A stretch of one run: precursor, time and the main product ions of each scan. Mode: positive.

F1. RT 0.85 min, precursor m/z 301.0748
70.0659 16
116.0709 41
192.9149 10
246.8883 7
301.0749 100

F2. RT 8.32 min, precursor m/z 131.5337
72.9379 4
86.0970 62
88.0048 100
97.0100 65
111.0206 5
115.9644 30
116.9724 8

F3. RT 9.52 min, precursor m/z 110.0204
72.9379 6
77.9994 9
82.0658 3
87.0046 100
90.9482 4
96.0098 8

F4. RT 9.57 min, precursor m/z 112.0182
70.0660 5
70.9425 10
84.0532 3
84.0814 5
88.0048 8
88.9530 6
89.0025 100
95.0244 5
95.0497 4
97.0099 5
98.0078 70
100.0114 8
106.9636 3
107.0129 3

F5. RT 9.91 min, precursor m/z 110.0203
72.9378 6
77.9994 12
87.0046 100
90.9482 5
96.0098 6

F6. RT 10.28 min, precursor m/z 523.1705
83.0498 5
85.0291 9
87.0084 4
120.0809 4
154.0655 5
182.0816 8
192.0807 8
196.1119 21
206.0969 10
207.1043 7
224.1310 10
233.1206 4
234.1279 61
246.1268 5
248.1414 4
254.0816 5
292.0969 12
320.1282 100
322.1431 5
332.1283 9
334.1445 7
349.1547 11
353.1496 9
366.1563 5
395.1605 16
416.1485 10
433.1788 4
439.1475 7

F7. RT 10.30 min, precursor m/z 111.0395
83.0134 4
83.0498 11
87.0046 12
88.0048 100
93.0704 5
97.0100 54
100.0113 4

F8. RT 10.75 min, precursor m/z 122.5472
70.0132 24
79.0185 100
88.0237 28

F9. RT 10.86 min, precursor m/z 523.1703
85.0291 5
87.0081 4
160.0761 4
182.0816 7
192.0809 7
194.0976 4
196.1125 16
206.0970 7
207.1033 5
208.1116 3
224.1299 10
233.1196 4
234.1279 52
246.1280 3
254.0818 5
291.1277 3
292.0965 10
320.1282 100
322.1447 4
332.1293 8
346.1078 4
349.1550 12
353.1504 6
364.1172 3
366.1572 3
395.1614 12
416.1507 12
439.1478 5

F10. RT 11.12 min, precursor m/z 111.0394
83.0134 4
83.0497 14
87.0046 11
88.0048 100
93.0705 5
97.0100 59
100.0113 5

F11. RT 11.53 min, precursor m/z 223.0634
79.0551 23
81.0705 19
91.0585 14
93.0705 22
95.0864 17
97.0656 24
107.0865 25
109.1018 12
117.0700 10
119.0860 19
120.0811 12
121.0653 9
121.1015 20
123.0808 18
123.0926 11
147.1173 12
149.0967 16
158.9733 15
159.1181 14
163.1496 11
169.0369 10
177.0547 11
177.1274 16
205.1591 12
207.0326 20
209.0115 11
220.7750 10
223.0629 100

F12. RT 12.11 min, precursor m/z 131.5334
86.0970 34
87.0046 4
88.0048 100
97.0100 56
111.0206 8
113.9640 3
115.9644 27
116.9723 6

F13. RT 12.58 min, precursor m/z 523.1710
85.0288 4
87.0082 6
154.0652 4
159.0664 3
192.0808 5
194.0964 4
196.1127 17
205.0903 4
206.0964 7
207.1032 5
209.1072 4
224.1316 10
233.1182 7
234.1274 57
246.1271 6
254.0821 7
276.1021 5
292.0959 12
320.1281 100
322.1453 5
332.1277 10
334.1429 4
349.1552 10
353.1493 6
393.1416 4
395.1595 11
416.1512 13

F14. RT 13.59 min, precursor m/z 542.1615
88.0763 3
148.0133 3
190.0474 12
191.0513 5
204.0632 25
205.0672 15
256.2650 5
257.2674 6
311.2955 4
312.2975 7
313.3015 3
388.1394 32
389.1426 100
542.1602 11

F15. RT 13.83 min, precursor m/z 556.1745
73.0476 20
91.0580 100
93.0547 11
114.0738 7
223.0638 39
224.0641 14
225.0428 33
225.0619 20
226.0435 16
227.0211 8
227.0410 29
268.9781 9
270.9764 8
285.0067 20
286.0101 10
287.0074 29
299.0597 25
300.0617 10
301.0595 32
303.0209 6
305.0186 9
355.0696 21
356.0718 16
357.0681 69
371.1002 10
372.1026 5
373.1013 27
375.0801 16

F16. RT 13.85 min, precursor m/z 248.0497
80.9484 6
124.0871 11
125.0903 5
170.0444 19
176.0659 100
204.0613 10
207.1361 8
225.0429 55
227.0224 13
230.1392 7

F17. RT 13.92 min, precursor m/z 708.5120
181.8233 4
251.0469 4
269.1643 4
327.0778 66
327.1131 5
372.4402 3
383.1410 50
439.2033 54
495.2661 100
551.3308 50
557.9815 4
607.3918 77
663.4565 52

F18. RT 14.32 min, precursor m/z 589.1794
123.0414 6
137.0576 4
145.0284 10
177.0544 8
181.0498 12
199.0367 12
203.0320 11
235.0216 6
377.0991 5
377.1472 100
388.1411 3
395.0612 4
397.2959 3
413.0697 16
413.1461 12

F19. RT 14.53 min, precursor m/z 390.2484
70.0357 38
71.0863 53
81.0380 42
97.0652 86
99.0443 42
109.0655 59
113.0601 51
115.0753 41
161.0197 52
301.9601 41
314.7068 56
349.2690 100

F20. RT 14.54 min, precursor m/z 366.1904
81.0342 17
88.0399 9
93.0705 8
95.0861 28
98.0606 14
112.0398 10
123.0806 40
126.0558 6
138.0187 100
138.0916 31
140.0708 9
154.0500 13
156.0292 52
159.0919 13
160.0760 11
182.0812 55
198.1123 14
202.1076 12
224.0922 12
225.1387 13
234.1123 51
242.1024 53
252.0863 15
270.0978 15
288.1075 11
320.1858 44
348.1796 15
366.1891 93

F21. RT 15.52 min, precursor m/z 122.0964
70.0132 67
79.0184 100
88.0235 12

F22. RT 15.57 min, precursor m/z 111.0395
79.0185 3
83.0497 11
87.0047 5
88.0048 100
97.0100 51
100.0113 7

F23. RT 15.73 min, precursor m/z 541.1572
148.0133 4
190.0477 16
204.0634 33
388.1394 100
541.1556 7

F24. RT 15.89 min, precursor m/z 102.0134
70.0133 21
74.9760 4
78.9977 3
79.0185 100
88.0237 38
97.0081 26

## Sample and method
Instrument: Q Exactive
Run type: blank
Data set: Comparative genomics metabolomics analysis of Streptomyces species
